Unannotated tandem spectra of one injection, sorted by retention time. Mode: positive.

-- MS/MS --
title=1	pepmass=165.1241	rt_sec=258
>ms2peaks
(84.941 100%), (84.986 3%), (96.009 6%), (105.029 6%), (110.962 8%)
(118.911 5%), (120.063 19%), (121.086 5%), (123.029 11%), (123.075 6%)
(124.076 14%), (136.066 8%), (143.985 4%)

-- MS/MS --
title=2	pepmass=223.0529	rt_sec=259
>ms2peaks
(97.951 26%), (119.070 35%), (123.067 17%), (134.001 16%), (134.918 16%)
(138.009 27%), (148.882 20%), (151.007 19%), (174.865 25%), (176.972 35%)
(181.967 20%), (190.991 53%), (207.020 98%), (208.997 100%)

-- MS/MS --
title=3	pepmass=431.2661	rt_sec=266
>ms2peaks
(120.971 11%), (131.992 13%), (158.950 31%), (265.138 15%), (272.994 12%)
(288.938 11%), (293.026 13%), (298.123 13%), (333.150 11%), (338.865 23%)
(356.103 11%), (360.869 15%), (411.233 12%), (429.255 100%)

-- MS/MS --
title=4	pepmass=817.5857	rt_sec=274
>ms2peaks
(245.143 2%), (337.245 5%), (355.257 100%), (356.261 29%), (357.264 4%)
(373.268 54%), (374.271 17%), (375.277 3%), (391.278 2%)

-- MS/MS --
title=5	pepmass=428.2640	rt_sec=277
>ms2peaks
(147.102 2%), (159.104 2%), (213.153 4%), (227.167 3%), (245.143 5%)
(319.233 2%), (337.245 5%), (355.257 100%), (356.261 26%), (357.265 5%)
(373.267 6%), (374.269 2%), (393.205 2%), (411.215 5%)

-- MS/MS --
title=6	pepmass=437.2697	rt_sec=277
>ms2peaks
(147.104 9%), (195.124 10%), (199.135 13%), (355.255 100%), (356.264 48%)
(407.162 17%), (409.180 50%), (410.186 11%), (426.167 10%), (427.197 31%)
(429.217 12%), (433.277 8%), (434.281 50%), (435.282 9%)

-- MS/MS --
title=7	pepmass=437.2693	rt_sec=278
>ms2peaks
(145.089 8%), (159.100 11%), (329.241 6%), (337.251 7%), (355.259 100%)
(356.261 20%), (407.154 11%), (408.174 13%), (409.179 79%), (410.179 11%)
(426.223 7%), (427.187 34%), (434.283 63%), (435.278 32%)

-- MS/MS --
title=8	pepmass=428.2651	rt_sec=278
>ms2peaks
(145.083 3%), (147.101 3%), (199.135 3%), (213.151 6%), (227.131 3%)
(245.143 6%), (273.175 3%), (337.246 4%), (355.257 100%), (356.262 34%)
(357.263 5%), (373.270 4%), (393.205 3%), (411.216 7%)

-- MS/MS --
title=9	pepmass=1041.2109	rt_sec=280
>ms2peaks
(355.257 30%), (373.268 48%), (374.271 14%), (623.410 20%), (623.904 12%)
(632.412 100%), (632.914 70%), (633.415 32%), (633.916 10%), (817.587 24%)
(818.591 17%), (837.058 9%), (855.535 58%), (856.534 35%)

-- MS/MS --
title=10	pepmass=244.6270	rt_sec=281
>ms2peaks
(81.050 18%), (105.052 16%), (107.068 19%), (161.058 9%), (169.057 15%)
(170.066 26%), (177.074 10%), (178.070 9%), (196.082 12%), (197.095 20%)
(206.103 28%), (215.108 51%), (224.113 100%), (233.119 54%)

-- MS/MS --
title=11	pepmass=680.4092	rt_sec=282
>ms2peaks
(245.144 5%), (355.258 100%), (356.262 47%), (373.269 39%), (392.239 4%)
(419.757 5%), (431.289 4%), (437.265 6%), (447.240 17%), (465.246 18%)
(632.420 8%), (632.897 6%), (651.392 6%), (651.883 5%)

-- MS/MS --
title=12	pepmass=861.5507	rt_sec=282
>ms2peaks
(86.079 4%), (355.257 13%), (431.274 28%), (432.271 10%), (450.247 6%)
(453.254 100%), (454.261 24%), (455.243 5%), (465.248 6%), (466.257 5%)
(472.263 6%), (642.385 5%), (857.541 6%), (861.554 16%)

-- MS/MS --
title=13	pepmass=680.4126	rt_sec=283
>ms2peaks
(337.244 5%), (355.256 100%), (356.266 20%), (373.268 33%), (374.269 10%)
(419.763 6%), (448.238 5%), (465.249 13%), (509.002 4%), (623.414 6%)
(632.404 4%), (632.919 5%), (633.418 5%), (651.390 5%)

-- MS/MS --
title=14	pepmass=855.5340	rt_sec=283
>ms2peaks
(226.104 6%), (355.254 13%), (431.271 9%), (432.281 8%), (447.240 23%)
(448.245 11%), (453.259 20%), (454.267 7%), (465.246 81%), (466.251 17%)
(483.261 9%), (484.262 9%), (719.191 6%), (855.530 100%)

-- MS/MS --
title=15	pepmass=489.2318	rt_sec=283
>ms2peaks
(80.927 51%), (82.926 24%), (213.147 21%), (227.163 20%), (259.168 17%)
(421.217 24%), (429.222 44%), (431.271 100%), (432.272 39%), (433.236 26%)
(447.240 59%), (453.252 23%), (456.242 34%), (465.249 99%)

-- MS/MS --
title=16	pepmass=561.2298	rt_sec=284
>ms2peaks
(129.082 16%), (155.074 17%), (326.158 15%), (355.260 38%), (411.225 10%)
(429.235 19%), (431.205 14%), (447.224 25%), (466.249 12%), (468.249 14%)
(469.094 10%), (488.249 15%), (515.231 100%), (543.297 11%)

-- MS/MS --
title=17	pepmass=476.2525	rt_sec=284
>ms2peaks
(140.053 10%), (145.086 9%), (319.222 9%), (355.258 100%), (356.259 25%)
(357.270 12%), (373.268 12%), (431.269 11%), (432.273 73%), (433.285 9%)
(438.225 13%), (447.235 68%), (465.246 93%), (466.247 26%)

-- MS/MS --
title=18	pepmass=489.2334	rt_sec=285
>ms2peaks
(80.929 32%), (123.021 14%), (393.205 60%), (411.219 37%), (429.225 29%)
(431.270 58%), (432.284 19%), (434.236 21%), (447.242 73%), (448.249 24%)
(453.253 26%), (454.247 20%), (465.248 100%), (483.265 16%)

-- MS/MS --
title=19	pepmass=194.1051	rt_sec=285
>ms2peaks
(77.018 4%), (80.033 8%), (84.935 8%), (107.031 24%), (110.991 5%)
(120.063 5%), (135.028 100%), (136.031 7%), (154.060 9%), (164.963 7%)
(177.127 6%), (188.957 6%), (190.059 6%), (194.104 16%)

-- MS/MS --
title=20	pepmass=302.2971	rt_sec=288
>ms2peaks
(105.051 6%), (150.880 5%), (175.108 4%), (186.902 10%), (189.063 8%)
(198.898 5%), (230.097 5%), (252.095 6%), (255.926 6%), (258.285 7%)
(266.272 4%), (284.288 21%), (302.297 100%)

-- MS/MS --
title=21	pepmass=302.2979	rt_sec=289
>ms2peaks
(88.055 8%), (97.046 6%), (106.066 8%), (107.072 4%), (147.098 5%)
(151.010 5%), (152.000 5%), (191.093 5%), (240.262 4%), (258.272 8%)
(258.869 5%), (262.935 4%), (284.285 21%), (302.298 100%)

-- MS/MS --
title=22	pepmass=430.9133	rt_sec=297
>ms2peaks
(105.055 90%), (140.947 76%), (164.907 60%), (204.931 60%), (253.874 68%)
(266.881 56%), (274.105 81%), (296.873 82%), (314.151 60%), (317.932 60%)
(342.102 77%), (348.770 100%), (353.043 66%), (358.180 74%)

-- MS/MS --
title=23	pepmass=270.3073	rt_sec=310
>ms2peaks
(85.081 2%), (88.057 1%), (98.967 1%), (102.110 5%), (103.115 1%)
(122.063 1%), (128.128 1%), (184.194 4%), (185.197 1%), (186.208 29%)
(187.212 5%), (224.933 1%), (262.076 1%), (270.306 100%)

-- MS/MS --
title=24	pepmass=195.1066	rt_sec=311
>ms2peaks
(98.043 17%), (105.133 6%), (107.031 64%), (126.024 7%), (135.027 100%)
(154.053 7%), (163.024 8%), (169.119 5%), (195.109 5%)

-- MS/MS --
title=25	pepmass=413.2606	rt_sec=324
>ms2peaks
(119.069 100%), (130.053 10%), (146.986 10%), (172.023 11%), (176.054 10%)
(214.893 10%), (216.894 11%), (240.083 12%), (244.940 11%), (292.920 11%)
(349.100 11%), (355.156 14%), (380.823 12%), (413.261 71%)

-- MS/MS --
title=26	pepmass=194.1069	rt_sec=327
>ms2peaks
(79.036 3%), (88.934 3%), (93.026 4%), (94.040 4%), (98.042 5%)
(107.031 45%), (108.034 8%), (134.037 4%), (135.028 100%), (136.029 11%)
(136.906 4%), (142.003 4%), (152.982 4%), (154.056 4%)

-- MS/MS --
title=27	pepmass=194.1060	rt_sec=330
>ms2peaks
(83.037 8%), (95.029 9%), (98.966 8%), (99.070 7%), (105.052 11%)
(106.057 12%), (107.030 88%), (108.026 10%), (135.028 100%), (136.903 9%)
(154.058 7%), (164.082 11%), (168.906 8%), (194.106 12%)

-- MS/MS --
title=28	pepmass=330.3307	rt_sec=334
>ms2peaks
(128.939 16%), (143.865 9%), (153.942 10%), (155.927 10%), (155.998 10%)
(167.067 8%), (191.017 10%), (192.930 10%), (218.858 10%), (244.969 10%)
(256.877 10%), (271.085 8%), (330.333 100%)

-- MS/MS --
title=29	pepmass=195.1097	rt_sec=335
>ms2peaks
(84.941 8%), (91.035 5%), (98.045 5%), (107.032 100%), (108.032 6%)
(108.856 6%), (118.901 9%), (135.028 100%), (138.906 7%), (154.061 6%)
(170.999 7%)

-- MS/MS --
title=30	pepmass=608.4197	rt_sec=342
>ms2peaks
(243.200 3%), (275.194 4%), (339.263 7%), (357.273 100%), (358.275 25%)
(394.257 3%), (413.230 3%), (431.245 14%), (432.247 4%), (449.255 30%)
(450.258 7%), (467.260 12%), (468.267 7%), (469.277 3%)

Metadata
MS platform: maXis
Preparation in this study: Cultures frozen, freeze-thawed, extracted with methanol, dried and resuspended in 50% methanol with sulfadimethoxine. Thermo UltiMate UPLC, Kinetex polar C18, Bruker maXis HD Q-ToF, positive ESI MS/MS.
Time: 72 h anaerobic incubation
Medium: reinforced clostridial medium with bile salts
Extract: methanol
Run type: medium control
Strain: Prevotella nigrescens F0103
Method: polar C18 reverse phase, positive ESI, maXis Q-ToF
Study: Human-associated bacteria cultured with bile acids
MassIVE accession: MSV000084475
